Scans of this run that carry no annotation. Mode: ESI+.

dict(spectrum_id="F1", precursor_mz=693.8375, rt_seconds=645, masses=np.array([99.0860, 115.0801, 117.0959, 157.1257, 175.1368, 186.1282, 233.1774, 313.2011, 331.2120, 361.2222, 366.2318, 380.2494, 389.2543, 395.2555, 409.2693, 419.2638, 424.2755, 438.2903, 447.2948, 453.2951, 453.7973, 467.3100, 477.3053, 482.3161, 482.8184, 496.3320, 505.3357, 511.3389, 525.3527, 535.3465, 540.3568, 563.3770, 593.3873, 621.4208, 651.4319, 679.4594]), heights=np.array([377, 355, 968, 485, 756, 403, 500, 378, 349, 571, 436, 458, 813, 678, 693, 780, 784, 797, 999, 793, 374, 604, 802, 833, 392, 487, 804, 670, 353, 547, 435, 822, 623, 736, 707, 855]))

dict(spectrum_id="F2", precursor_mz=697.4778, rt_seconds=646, masses=np.array([99.0859, 117.0962, 175.1375, 361.2228, 366.2347, 380.2496, 389.2533, 395.2548, 409.2700, 409.7723, 419.2642, 424.2760, 424.7784, 438.2910, 447.2961, 453.2964, 453.7990, 467.3130, 477.3055, 482.3183, 482.8195, 496.3325, 505.3366, 511.3395, 511.8417, 535.3474, 540.3600, 540.8596, 563.3776, 569.3794, 593.3895, 621.4201, 651.4315, 679.4615, 680.4675, 697.4788]), heights=np.array([28, 54, 41, 36, 40, 37, 55, 54, 49, 27, 49, 60, 29, 56, 70, 68, 30, 50, 46, 64, 32, 44, 57, 55, 31, 36, 43, 29, 57, 27, 38, 51, 47, 61, 27, 999]))

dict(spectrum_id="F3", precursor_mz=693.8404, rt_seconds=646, masses=np.array([99.0862, 117.0958, 157.1266, 175.1375, 186.1288, 233.1780, 313.2018, 361.2237, 366.2334, 380.2504, 389.2529, 395.2558, 409.2705, 419.2633, 424.2751, 438.2914, 447.2962, 453.2966, 453.7974, 467.3133, 477.3065, 482.3180, 482.8177, 496.3334, 505.3371, 511.3384, 535.3467, 540.3588, 563.3784, 569.3803, 593.3932, 621.4198, 651.4286, 679.4618, 680.4658]), heights=np.array([435, 980, 431, 806, 352, 442, 355, 476, 413, 507, 710, 651, 716, 819, 839, 667, 999, 821, 422, 643, 647, 864, 376, 370, 957, 596, 567, 458, 797, 343, 578, 771, 632, 972, 381]))

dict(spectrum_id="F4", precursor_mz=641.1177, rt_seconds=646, masses=np.array([87.0500, 99.0862, 108.0913, 115.0807, 117.0962, 157.1088, 157.1266, 175.1377, 186.1291, 233.1783, 313.2011, 331.2127, 351.2287, 371.2427, 380.2491, 389.2536, 409.2693, 409.7722, 438.2919, 438.7936, 447.2955, 448.3001, 467.3145, 467.8123, 487.3257, 496.3335, 496.8344, 503.3221, 505.3365, 506.3397, 525.3546, 554.3755, 563.3796, 564.3815, 621.4205, 622.4236]), heights=np.array([154, 185, 126, 250, 584, 246, 225, 411, 161, 216, 194, 211, 152, 268, 354, 675, 361, 183, 487, 171, 999, 169, 383, 160, 105, 329, 123, 123, 763, 174, 276, 124, 675, 179, 698, 140]))

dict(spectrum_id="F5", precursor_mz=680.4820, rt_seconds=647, masses=np.array([117.0962, 157.1257, 175.1370, 233.1796, 375.2370, 380.2482, 389.2519, 402.2614, 409.2710, 431.2834, 433.2803, 438.2880, 447.2954, 460.3051, 467.3128, 489.3198, 491.3203, 496.3326, 505.3363, 518.3430, 525.3522, 547.3684, 549.3640, 563.3762, 607.4040, 621.4210, 665.4462, 677.4620, 677.7120, 677.7946, 677.9653, 678.1348, 678.2088, 678.4582, 678.7029, 678.9532]), heights=np.array([421, 204, 333, 220, 310, 178, 341, 242, 225, 281, 318, 230, 458, 229, 284, 188, 215, 191, 402, 177, 169, 202, 213, 277, 280, 326, 286, 999, 468, 519, 412, 433, 244, 575, 382, 320]))

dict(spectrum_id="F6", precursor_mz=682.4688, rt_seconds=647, masses=np.array([117.0961, 157.1264, 175.1377, 373.2398, 375.2378, 380.2490, 389.2554, 402.2611, 409.2705, 409.7744, 431.2827, 431.7868, 433.2805, 438.2897, 447.2946, 460.3055, 467.3118, 467.8139, 489.3208, 491.3205, 496.3319, 505.3347, 518.3467, 549.3619, 563.3782, 607.4068, 621.4204, 662.7842, 663.1186, 663.4529, 665.4458, 666.4523, 678.9487, 679.4584, 680.4673, 682.4686]), heights=np.array([66, 30, 43, 41, 48, 33, 51, 54, 52, 24, 52, 27, 60, 55, 61, 56, 49, 24, 40, 44, 34, 69, 35, 30, 55, 43, 50, 24, 32, 25, 48, 25, 32, 70, 34, 999]))

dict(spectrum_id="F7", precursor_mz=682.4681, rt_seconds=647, masses=np.array([99.0852, 115.0809, 117.0963, 157.1263, 175.1370, 313.2011, 373.2421, 375.2395, 380.2497, 389.2534, 402.2622, 402.7641, 409.2709, 431.2822, 431.7845, 433.2805, 438.2920, 447.2951, 460.3023, 460.8042, 467.3120, 489.3240, 491.3193, 496.3316, 505.3355, 518.3454, 518.8469, 549.3613, 563.3745, 607.4056, 621.4199, 665.4450, 666.4493, 679.4612, 680.4670, 682.4672]), heights=np.array([25, 25, 62, 28, 38, 24, 25, 42, 39, 52, 48, 23, 44, 52, 30, 58, 42, 63, 46, 26, 41, 46, 43, 27, 50, 27, 24, 36, 52, 37, 48, 42, 24, 64, 30, 999]))

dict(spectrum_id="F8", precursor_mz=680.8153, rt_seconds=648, masses=np.array([115.0808, 117.0959, 175.1375, 233.1799, 313.2021, 375.2380, 380.2482, 389.2543, 402.2610, 409.2698, 431.2812, 433.2787, 438.2903, 447.2957, 460.3035, 460.8050, 467.3119, 489.3247, 491.3198, 496.3304, 505.3354, 518.3431, 549.3610, 563.3773, 607.4045, 621.4188, 665.4476, 677.4596, 677.7088, 677.7961, 677.9606, 678.1284, 678.2133, 678.4561, 678.6983, 678.9480]), heights=np.array([464, 999, 840, 474, 430, 629, 460, 642, 519, 523, 720, 755, 748, 944, 648, 483, 747, 557, 668, 521, 901, 518, 616, 910, 693, 838, 758, 903, 678, 700, 691, 446, 467, 807, 822, 665]))

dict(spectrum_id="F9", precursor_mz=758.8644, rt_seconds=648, masses=np.array([99.0865, 115.0797, 117.0959, 133.0908, 157.1090, 157.1277, 175.1374, 233.1781, 389.2531, 403.2507, 409.2719, 410.2615, 431.2802, 432.2716, 433.2776, 438.2907, 447.2965, 461.2933, 468.3029, 490.3133, 505.3329, 519.3358, 548.3596, 563.3767, 577.3813, 621.4190, 667.4249, 679.4604, 723.4821, 725.4652, 737.5051, 753.5000, 755.1733, 755.5046, 755.8426, 756.1783]), heights=np.array([566, 270, 999, 445, 230, 467, 725, 350, 345, 250, 257, 236, 243, 253, 238, 262, 318, 267, 228, 266, 359, 251, 256, 367, 235, 396, 267, 304, 269, 310, 344, 230, 396, 512, 464, 246]))

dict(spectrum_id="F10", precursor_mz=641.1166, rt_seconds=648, masses=np.array([99.0859, 108.0904, 115.0806, 117.0962, 157.1089, 157.1264, 175.1377, 186.1278, 233.1787, 313.2003, 331.2095, 351.2281, 371.2426, 380.2483, 389.2527, 390.2548, 409.2692, 409.7728, 429.2835, 438.2917, 438.7904, 447.2939, 448.2979, 467.3125, 467.8102, 496.3345, 496.8360, 503.3176, 505.3362, 506.3361, 525.3474, 554.3729, 563.3790, 564.3788, 621.4205, 622.4222]), heights=np.array([228, 216, 244, 531, 157, 176, 467, 260, 269, 186, 259, 188, 222, 392, 801, 159, 506, 192, 175, 506, 199, 997, 202, 429, 162, 284, 162, 144, 999, 145, 175, 154, 738, 178, 727, 189]))

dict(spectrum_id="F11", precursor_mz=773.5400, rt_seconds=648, masses=np.array([87.0500, 99.0863, 115.0800, 117.0963, 133.0914, 157.1260, 173.1027, 175.1375, 233.1788, 351.2292, 363.1993, 367.2226, 389.2527, 396.2433, 409.2714, 421.2437, 425.2646, 438.2881, 447.2951, 454.2909, 467.3119, 479.2831, 483.3080, 496.3276, 505.3385, 512.3258, 537.3287, 563.3783, 595.3669, 621.4205, 679.4618, 737.5018, 769.4957, 769.8475, 770.1865, 770.5126]), heights=np.array([301, 427, 362, 999, 327, 538, 248, 860, 282, 237, 299, 244, 440, 262, 426, 281, 331, 330, 510, 290, 262, 270, 380, 254, 453, 244, 235, 410, 249, 461, 493, 504, 486, 392, 288, 342]))

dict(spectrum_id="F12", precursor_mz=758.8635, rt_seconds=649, masses=np.array([87.0497, 99.0847, 115.0801, 117.0957, 133.0906, 151.0894, 157.1263, 175.1369, 186.1287, 233.1776, 377.2157, 389.2513, 409.2682, 432.2712, 435.2584, 438.2910, 447.2947, 461.2933, 467.3112, 468.3032, 490.3139, 496.3304, 505.3360, 519.3333, 519.8387, 548.3550, 549.3594, 563.3794, 621.4188, 667.4248, 679.4599, 725.4666, 737.5009, 755.1755, 755.5029, 755.8407]), heights=np.array([320, 563, 374, 999, 387, 317, 571, 675, 286, 413, 276, 480, 312, 445, 316, 445, 550, 411, 305, 305, 421, 319, 457, 377, 315, 384, 305, 445, 560, 295, 550, 351, 485, 404, 556, 387]))

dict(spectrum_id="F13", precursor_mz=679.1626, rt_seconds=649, masses=np.array([117.0957, 157.1265, 175.1370, 233.1780, 373.2406, 375.2367, 380.2487, 389.2531, 402.2613, 409.2697, 431.2824, 433.2778, 438.2896, 447.2947, 460.3021, 460.8055, 467.3113, 489.3223, 489.8252, 491.3199, 496.3300, 505.3364, 518.3451, 525.3507, 549.3610, 563.3764, 607.4031, 621.4167, 665.4437, 677.4606]), heights=np.array([839, 390, 655, 362, 474, 637, 555, 748, 673, 790, 793, 770, 782, 999, 729, 391, 580, 660, 336, 653, 492, 920, 555, 382, 673, 798, 624, 809, 769, 689]))

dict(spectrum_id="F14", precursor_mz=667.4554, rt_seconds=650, masses=np.array([115.0798, 117.0959, 157.1271, 175.1375, 186.1279, 233.1779, 313.2025, 331.2102, 351.2275, 371.2444, 380.2487, 389.2543, 409.2682, 409.7711, 438.2893, 438.7913, 447.2942, 467.3095, 467.8128, 496.3307, 496.8355, 503.3196, 505.3349, 506.3385, 525.3510, 563.3768, 564.3796, 621.4207, 622.4214, 648.1113, 648.4454, 648.7762, 667.4554]), heights=np.array([30, 66, 27, 44, 31, 37, 38, 30, 37, 30, 59, 97, 68, 27, 72, 41, 112, 70, 46, 73, 39, 26, 98, 35, 49, 71, 27, 96, 35, 86, 84, 38, 999]))

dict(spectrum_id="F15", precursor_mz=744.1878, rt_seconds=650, masses=np.array([99.0853, 115.0802, 117.0962, 157.1266, 175.1373, 186.1280, 233.1777, 361.2208, 389.2534, 391.2324, 409.2699, 419.2631, 439.2802, 446.2858, 447.2943, 460.3011, 467.3112, 468.3022, 497.3222, 504.3286, 505.3347, 526.3453, 563.3780, 621.4175, 623.4009, 665.4427, 679.4596, 681.4411, 696.8068, 709.4710, 737.4978, 739.4861, 740.4990, 740.8313, 741.1681, 741.5058]), heights=np.array([478, 497, 988, 646, 826, 361, 447, 326, 410, 340, 323, 344, 421, 337, 497, 326, 408, 520, 586, 327, 491, 321, 411, 521, 336, 364, 428, 374, 343, 378, 524, 471, 459, 894, 999, 493]))

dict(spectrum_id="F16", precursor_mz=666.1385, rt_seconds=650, masses=np.array([99.0855, 117.0957, 157.1258, 175.1363, 186.1274, 233.1782, 313.1997, 331.2101, 351.2285, 371.2446, 380.2496, 389.2524, 409.2679, 409.7711, 438.2909, 438.7908, 447.2937, 467.3114, 467.8096, 496.3307, 496.8329, 505.3358, 525.3533, 563.3774, 564.3810, 621.4207, 622.4243, 648.1095, 648.4449, 662.7858, 663.1199, 663.4522, 663.7875]), heights=np.array([186, 512, 173, 335, 232, 271, 187, 219, 189, 191, 345, 495, 420, 203, 526, 309, 610, 443, 207, 351, 173, 657, 258, 652, 173, 517, 188, 258, 224, 721, 999, 668, 350]))

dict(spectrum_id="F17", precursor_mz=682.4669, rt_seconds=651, masses=np.array([117.0957, 175.1377, 373.2397, 375.2365, 380.2492, 389.2530, 402.2616, 409.2693, 431.2811, 431.7840, 433.2785, 438.2908, 438.7913, 447.2950, 460.3036, 460.8051, 467.3108, 489.3250, 491.3206, 496.3311, 505.3352, 518.3448, 525.3520, 547.3632, 549.3597, 563.3796, 607.4038, 621.4185, 665.4451, 666.4476, 679.4610, 680.4645, 682.4674]), heights=np.array([43, 30, 23, 34, 29, 42, 37, 38, 49, 20, 43, 36, 21, 54, 41, 21, 34, 46, 37, 28, 47, 31, 20, 23, 31, 43, 35, 42, 44, 19, 59, 23, 999]))

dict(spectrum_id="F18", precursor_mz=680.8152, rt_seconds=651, masses=np.array([99.0860, 117.0963, 175.1369, 186.1284, 233.1782, 373.2395, 375.2378, 380.2487, 389.2537, 402.2611, 409.2695, 431.2828, 433.2788, 438.2910, 438.7917, 447.2951, 460.3033, 460.8048, 467.3109, 489.3230, 491.3212, 496.3327, 505.3356, 518.3455, 547.3621, 549.3625, 563.3787, 607.4006, 621.4189, 665.4454, 677.4586, 677.7101]), heights=np.array([354, 813, 613, 346, 364, 411, 558, 469, 646, 580, 546, 549, 869, 553, 323, 999, 656, 331, 448, 584, 665, 429, 771, 377, 320, 519, 693, 687, 714, 749, 316, 317]))

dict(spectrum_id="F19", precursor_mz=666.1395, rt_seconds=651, masses=np.array([115.0800, 117.0960, 157.1262, 175.1375, 186.1284, 233.1780, 313.2023, 331.2120, 351.2284, 371.2438, 380.2485, 389.2538, 409.2684, 409.7702, 438.2896, 438.7900, 447.2946, 448.2991, 467.3100, 467.8128, 496.3312, 496.8331, 505.3358, 506.3376, 525.3525, 525.8517, 554.3737, 563.3773, 564.3806, 621.4186, 622.4192, 662.7841, 663.1200, 663.4569]), heights=np.array([211, 513, 260, 353, 218, 289, 258, 242, 252, 199, 425, 699, 586, 236, 753, 333, 999, 238, 622, 270, 425, 248, 828, 218, 362, 204, 219, 803, 193, 776, 261, 376, 705, 448]))

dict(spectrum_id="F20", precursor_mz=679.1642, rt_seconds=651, masses=np.array([117.0960, 157.1270, 175.1368, 186.1286, 233.1773, 373.2402, 375.2373, 380.2488, 389.2529, 402.2608, 402.7639, 409.2699, 431.2818, 433.2785, 438.2913, 438.7924, 447.2949, 460.3041, 467.3116, 467.8139, 489.3234, 491.3206, 496.3324, 505.3363, 518.3448, 525.3510, 547.3630, 549.3625, 563.3783, 607.4044, 621.4187, 665.4469, 677.4574]), heights=np.array([919, 374, 710, 354, 388, 421, 657, 578, 793, 663, 353, 771, 759, 858, 683, 343, 999, 779, 763, 346, 802, 650, 557, 890, 550, 349, 355, 624, 841, 707, 804, 843, 524]))

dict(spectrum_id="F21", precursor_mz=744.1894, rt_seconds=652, masses=np.array([99.0862, 115.0800, 117.0961, 157.1278, 175.1373, 177.1175, 186.1283, 233.1789, 381.2381, 389.2529, 409.2701, 410.2591, 438.2889, 439.2803, 447.2933, 449.2743, 467.3108, 468.3020, 496.3295, 497.3232, 505.3368, 507.3154, 526.3411, 555.3659, 555.8682, 563.3770, 565.3571, 621.4202, 623.4007, 679.4619, 681.4387, 737.5050, 739.4830, 740.4940, 740.8339, 741.1685]), heights=np.array([590, 453, 999, 476, 721, 317, 321, 577, 420, 630, 467, 422, 405, 488, 613, 404, 500, 578, 400, 513, 622, 376, 516, 456, 319, 627, 331, 502, 395, 701, 453, 664, 439, 543, 555, 523]))

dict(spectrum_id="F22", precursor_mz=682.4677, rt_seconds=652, masses=np.array([117.0964, 157.1266, 175.1378, 373.2411, 375.2387, 380.2488, 389.2530, 402.2621, 409.2701, 431.2836, 431.7849, 433.2792, 438.2914, 438.7928, 447.2967, 460.3038, 460.8065, 467.3113, 489.3248, 489.8262, 491.3216, 496.3313, 505.3368, 518.3458, 525.3535, 547.3645, 549.3629, 563.3779, 607.4044, 621.4196, 665.4468, 679.4619, 680.4676, 682.4678]), heights=np.array([38, 18, 30, 25, 30, 28, 38, 34, 38, 42, 20, 44, 36, 18, 49, 45, 20, 34, 39, 20, 32, 28, 38, 31, 19, 22, 28, 39, 32, 44, 38, 46, 24, 999]))

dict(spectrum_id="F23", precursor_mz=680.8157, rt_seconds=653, masses=np.array([99.0860, 117.0962, 157.1097, 157.1261, 175.1372, 233.1779, 373.2395, 375.2381, 380.2502, 389.2537, 402.2620, 409.2689, 431.2829, 433.2794, 438.2907, 447.2954, 460.3036, 460.8049, 467.3116, 489.3233, 489.8242, 491.3210, 496.3319, 505.3359, 518.3463, 547.3627, 549.3627, 563.3768, 607.4044, 621.4205, 665.4446]), heights=np.array([380, 999, 351, 452, 706, 361, 421, 642, 432, 805, 558, 501, 726, 867, 680, 915, 710, 356, 594, 576, 340, 742, 352, 897, 402, 340, 671, 807, 757, 898, 936]))

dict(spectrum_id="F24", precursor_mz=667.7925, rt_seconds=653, masses=np.array([115.0804, 117.0962, 157.1088, 157.1262, 175.1374, 186.1291, 233.1785, 313.2020, 331.2113, 351.2278, 371.2442, 380.2495, 380.7516, 389.2541, 409.2704, 409.7719, 429.2830, 438.2918, 438.7929, 447.2957, 448.2980, 467.3118, 467.8129, 496.3322, 496.8358, 505.3360, 506.3390, 525.3537, 525.8540, 554.3746, 563.3786, 564.3813, 621.4191, 622.4239, 667.7925]), heights=np.array([17, 54, 23, 19, 36, 28, 22, 29, 23, 23, 28, 56, 19, 72, 69, 28, 18, 74, 35, 96, 22, 72, 31, 57, 30, 80, 21, 39, 21, 26, 77, 25, 78, 25, 999]))

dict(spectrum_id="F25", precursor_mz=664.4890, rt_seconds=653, masses=np.array([117.0962, 157.1083, 157.1270, 175.1373, 186.1287, 233.1792, 313.2024, 331.2129, 351.2295, 371.2452, 380.2495, 380.7504, 389.2534, 409.2701, 409.7711, 429.2858, 438.2910, 438.7922, 447.2946, 448.2985, 467.3120, 467.8128, 496.3322, 496.8351, 505.3370, 506.3411, 525.3531, 525.8552, 554.3741, 563.3788, 564.3815, 583.3965, 621.4195, 622.4252, 662.7845]), heights=np.array([529, 193, 186, 482, 260, 235, 322, 240, 251, 266, 511, 192, 758, 688, 266, 195, 767, 265, 999, 205, 655, 314, 516, 283, 843, 211, 403, 213, 288, 729, 249, 177, 806, 262, 190]))

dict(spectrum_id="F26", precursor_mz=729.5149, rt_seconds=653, masses=np.array([99.0860, 115.0801, 117.0961, 157.1266, 175.1378, 186.1276, 233.1787, 380.2510, 389.2529, 405.2479, 409.2699, 417.2667, 433.2783, 438.2919, 446.2886, 447.2945, 463.2912, 467.3124, 475.3094, 482.3177, 496.3318, 504.3276, 505.3365, 525.3556, 533.3506, 562.3750, 563.3778, 579.3726, 621.4196, 637.4154, 679.4619, 682.4685, 695.4568, 723.4893, 726.1523, 726.4971]), heights=np.array([446, 343, 999, 431, 838, 360, 445, 364, 532, 380, 358, 417, 351, 420, 467, 671, 413, 464, 556, 326, 358, 505, 659, 311, 405, 334, 586, 334, 559, 334, 510, 402, 490, 317, 358, 616]))

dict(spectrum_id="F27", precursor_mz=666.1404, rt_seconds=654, masses=np.array([99.0862, 117.0960, 157.1088, 157.1258, 175.1375, 186.1291, 233.1786, 313.2024, 331.2117, 351.2286, 371.2437, 380.2483, 380.7500, 389.2534, 409.2702, 409.7706, 429.2855, 438.2901, 438.7941, 447.2955, 448.2975, 467.3115, 467.8141, 496.3324, 496.8340, 505.3363, 506.3406, 525.3526, 525.8549, 554.3755, 563.3777, 564.3817, 583.3954, 621.4208, 622.4227]), heights=np.array([196, 587, 223, 212, 496, 255, 278, 285, 235, 254, 256, 466, 178, 745, 603, 295, 187, 699, 357, 999, 269, 687, 324, 506, 280, 873, 221, 367, 221, 236, 847, 251, 189, 928, 312]))

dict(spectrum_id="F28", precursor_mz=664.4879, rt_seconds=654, masses=np.array([117.0959, 157.1086, 157.1265, 175.1369, 186.1292, 233.1788, 313.2016, 331.2123, 351.2278, 371.2439, 380.2488, 380.7507, 389.2531, 409.2696, 409.7716, 429.2859, 438.2906, 438.7929, 447.2947, 448.2985, 467.3118, 467.8130, 496.3327, 496.8339, 505.3368, 506.3414, 525.3541, 525.8550, 554.3737, 554.8748, 563.3781, 564.3821, 583.3937, 621.4196, 622.4213]), heights=np.array([529, 220, 197, 425, 245, 229, 309, 310, 294, 261, 553, 174, 819, 693, 302, 176, 751, 347, 999, 247, 704, 317, 587, 240, 865, 227, 396, 202, 305, 163, 834, 265, 169, 836, 276]))

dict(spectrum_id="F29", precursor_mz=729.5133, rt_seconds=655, masses=np.array([87.0499, 99.0861, 115.0801, 117.0958, 133.0905, 157.1270, 175.1376, 233.1783, 380.2481, 388.2436, 389.2527, 405.2462, 409.2686, 417.2664, 433.2791, 438.2895, 446.2881, 446.7893, 447.2942, 463.2909, 467.3121, 475.3099, 496.3317, 504.3307, 505.3345, 521.3325, 525.3537, 533.3481, 563.3775, 579.3760, 621.4180, 637.4137, 679.4609, 695.4566, 726.1608, 726.4935]), heights=np.array([324, 388, 328, 999, 295, 506, 718, 354, 354, 286, 557, 464, 478, 462, 297, 463, 522, 297, 616, 398, 315, 572, 304, 530, 667, 317, 304, 435, 545, 360, 579, 456, 604, 406, 316, 360]))

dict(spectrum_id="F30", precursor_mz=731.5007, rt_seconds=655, masses=np.array([99.0859, 117.0959, 157.1267, 175.1372, 233.1790, 380.2467, 388.2479, 389.2543, 405.2491, 409.2703, 417.2683, 424.2755, 431.2836, 438.2900, 446.2887, 446.7879, 447.2934, 460.3025, 463.2899, 467.3137, 475.3084, 475.8121, 496.3312, 504.3316, 504.8294, 505.3370, 533.3494, 562.3736, 563.3773, 579.3739, 591.3930, 621.4194, 637.4160, 679.4605, 695.4545, 731.5005]), heights=np.array([33, 50, 40, 37, 30, 35, 37, 48, 39, 53, 64, 30, 29, 48, 70, 27, 59, 33, 32, 38, 65, 28, 35, 53, 35, 63, 43, 32, 54, 27, 34, 44, 32, 60, 39, 999]))

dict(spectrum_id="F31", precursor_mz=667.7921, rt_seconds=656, masses=np.array([99.0864, 117.0965, 157.1086, 175.1372, 186.1287, 233.1785, 313.2010, 331.2114, 342.2233, 351.2279, 371.2435, 380.2491, 380.7499, 389.2537, 409.2700, 409.7714, 429.2862, 438.2910, 438.7921, 447.2948, 448.2984, 467.3113, 467.8137, 496.3324, 496.8336, 505.3365, 506.3416, 525.3531, 525.8550, 554.3738, 563.3786, 564.3814, 583.3949, 621.4196, 622.4234, 667.7923]), heights=np.array([16, 41, 15, 35, 22, 17, 25, 24, 14, 23, 23, 47, 19, 63, 57, 28, 15, 66, 27, 79, 21, 57, 31, 55, 25, 71, 20, 35, 21, 23, 64, 21, 14, 74, 27, 999]))

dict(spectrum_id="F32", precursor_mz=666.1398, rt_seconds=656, masses=np.array([99.0856, 117.0959, 157.1086, 157.1259, 175.1372, 186.1286, 233.1783, 313.2029, 331.2113, 351.2278, 371.2433, 380.2484, 380.7505, 389.2538, 409.2702, 409.7715, 429.2838, 438.2909, 438.7933, 447.2948, 448.2987, 467.3118, 467.8120, 496.3325, 496.8344, 505.3365, 506.3389, 525.3526, 525.8549, 554.3740, 554.8762, 563.3773, 564.3825, 621.4200, 622.4249]), heights=np.array([169, 490, 232, 212, 403, 268, 242, 272, 225, 219, 246, 416, 177, 686, 616, 257, 160, 641, 339, 999, 216, 606, 337, 461, 289, 884, 195, 339, 215, 214, 156, 833, 250, 845, 276]))

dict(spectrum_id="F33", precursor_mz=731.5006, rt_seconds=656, masses=np.array([99.0860, 117.0961, 157.1275, 175.1370, 359.2255, 380.2477, 388.2444, 389.2529, 405.2481, 409.2723, 417.2664, 438.2899, 446.2891, 446.7911, 447.2943, 463.2890, 467.3126, 475.3092, 475.8115, 496.3315, 504.3297, 504.8300, 505.3357, 521.3291, 525.3518, 533.3499, 562.3716, 563.3777, 579.3726, 591.3934, 621.4188, 637.4141, 679.4619, 680.4641, 695.4559, 731.5009]), heights=np.array([32, 63, 33, 46, 28, 33, 40, 44, 38, 51, 58, 55, 57, 27, 60, 38, 42, 59, 31, 48, 56, 34, 58, 34, 33, 43, 46, 50, 30, 27, 58, 30, 56, 28, 43, 999]))

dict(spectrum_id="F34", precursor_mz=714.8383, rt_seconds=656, masses=np.array([99.0853, 117.0956, 157.1268, 175.1375, 233.1779, 361.2225, 380.2502, 389.2534, 395.2538, 409.2700, 419.2638, 424.2743, 438.2901, 447.2951, 453.2945, 467.3106, 477.3048, 482.3158, 496.3337, 505.3352, 511.3401, 525.3561, 535.3480, 540.3553, 563.3785, 593.3854, 621.4177, 651.4316, 667.4590, 667.7915, 668.1246, 679.4592, 709.4733, 711.4803, 711.8184, 712.1550]), heights=np.array([357, 999, 447, 698, 455, 404, 367, 518, 445, 494, 608, 570, 735, 864, 765, 658, 665, 452, 423, 720, 475, 371, 532, 394, 621, 555, 654, 484, 671, 829, 460, 608, 777, 550, 768, 464]))

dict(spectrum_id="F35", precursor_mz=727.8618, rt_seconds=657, masses=np.array([99.0855, 115.0807, 117.0965, 157.1266, 175.1373, 233.1797, 347.2069, 359.2249, 380.2485, 388.2457, 389.2545, 405.2473, 409.2694, 417.2663, 438.2904, 446.2883, 447.2943, 463.2892, 467.3123, 475.3074, 496.3315, 504.3310, 505.3360, 521.3323, 525.3524, 533.3503, 562.3722, 563.3776, 579.3714, 621.4183, 637.4150, 679.4620, 695.4562, 725.4879, 725.8235, 726.1585]), heights=np.array([477, 424, 999, 615, 817, 566, 384, 374, 533, 625, 818, 622, 625, 892, 795, 934, 942, 591, 719, 909, 514, 795, 819, 504, 384, 736, 522, 816, 441, 793, 454, 854, 641, 731, 604, 532]))

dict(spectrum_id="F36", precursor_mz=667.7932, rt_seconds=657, masses=np.array([117.0963, 157.1086, 157.1257, 175.1377, 186.1290, 233.1788, 313.2024, 331.2127, 351.2289, 371.2442, 380.2492, 380.7512, 389.2540, 409.2706, 409.7724, 429.2859, 438.2915, 438.7924, 447.2960, 448.2983, 467.3123, 467.8142, 496.3336, 496.8354, 505.3376, 506.3416, 525.3544, 525.8552, 554.3749, 554.8774, 563.3793, 564.3828, 583.3976, 621.4213, 622.4232, 667.7933]), heights=np.array([39, 18, 13, 28, 20, 15, 23, 20, 22, 20, 45, 16, 56, 58, 26, 17, 60, 30, 80, 18, 56, 29, 48, 25, 71, 20, 33, 17, 25, 14, 66, 17, 13, 74, 24, 999]))

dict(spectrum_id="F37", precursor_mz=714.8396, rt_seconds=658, masses=np.array([115.0810, 117.0962, 157.1278, 175.1376, 233.1796, 361.2237, 389.2545, 395.2539, 409.2687, 419.2647, 424.2763, 438.2907, 447.2957, 453.2963, 453.8018, 467.3129, 477.3060, 482.3184, 482.8200, 496.3341, 505.3374, 511.3391, 525.3553, 535.3465, 540.3588, 563.3791, 569.3821, 593.3896, 621.4214, 651.4324, 667.4560, 667.7944, 679.4623, 709.4733, 711.4806, 711.8194]), heights=np.array([353, 999, 486, 673, 490, 365, 552, 498, 448, 548, 621, 502, 703, 707, 356, 514, 541, 613, 335, 539, 706, 541, 369, 630, 444, 609, 343, 482, 652, 632, 423, 499, 795, 628, 359, 331]))

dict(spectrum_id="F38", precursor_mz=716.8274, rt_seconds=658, masses=np.array([99.0858, 117.0962, 175.1371, 361.2233, 366.2331, 380.2493, 389.2539, 395.2550, 409.2705, 419.2657, 424.2755, 438.2924, 447.2951, 453.2967, 453.7980, 467.3136, 477.3044, 482.3176, 482.8176, 496.3338, 505.3372, 511.3389, 511.8397, 525.3544, 535.3524, 540.3616, 540.8602, 563.3793, 569.3812, 593.3891, 621.4214, 651.4315, 679.4620, 709.4736, 714.4877, 716.8260]), heights=np.array([32, 59, 51, 38, 38, 52, 55, 50, 60, 53, 68, 71, 68, 80, 30, 65, 45, 74, 34, 45, 57, 56, 32, 44, 32, 48, 35, 49, 31, 41, 53, 46, 54, 61, 34, 999]))

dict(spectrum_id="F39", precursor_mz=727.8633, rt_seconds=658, masses=np.array([99.0859, 117.0962, 157.1267, 175.1376, 233.1792, 313.2029, 347.2079, 380.2502, 388.2462, 389.2536, 405.2478, 409.2702, 417.2691, 438.2908, 446.2884, 446.7903, 447.2967, 463.2907, 467.3132, 475.3087, 496.3344, 504.3294, 504.8336, 505.3364, 521.3290, 533.3524, 562.3713, 563.3781, 579.3727, 621.4212, 637.4143, 679.4637, 695.4573, 725.4919, 725.8234, 726.1584]), heights=np.array([525, 999, 503, 988, 589, 395, 412, 432, 731, 823, 612, 753, 728, 849, 918, 445, 899, 644, 824, 891, 529, 794, 448, 911, 461, 761, 433, 811, 426, 768, 620, 809, 726, 576, 686, 602]))

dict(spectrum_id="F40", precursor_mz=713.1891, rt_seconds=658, masses=np.array([99.0863, 117.0966, 157.1266, 175.1375, 233.1786, 361.2232, 366.2338, 380.2491, 389.2543, 395.2540, 409.2702, 419.2635, 424.2757, 438.2913, 438.7914, 447.2946, 453.2971, 467.3132, 477.3073, 482.3177, 496.3310, 505.3381, 511.3390, 525.3550, 535.3476, 540.3602, 563.3802, 569.3837, 593.3904, 621.4207, 651.4287, 667.4592, 667.7916, 679.4645, 709.4732, 711.4846]), heights=np.array([368, 999, 431, 657, 384, 440, 467, 454, 576, 544, 539, 575, 689, 679, 364, 739, 799, 536, 517, 866, 466, 650, 721, 366, 455, 490, 634, 373, 478, 678, 539, 451, 429, 742, 656, 347]))

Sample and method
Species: Mus musculus
Acquired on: impact
Latitude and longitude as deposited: 32.84 N, 117.26 W
Treatment: Trypanosoma cruzi infection (CL+Luc)
Extract: 50% methanol
Method: LC-MS C18 positive ESI, maXis Impact
Material: feces
Time: day 64 post-infection
Health: Chagas disease (infected)
Infection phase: post
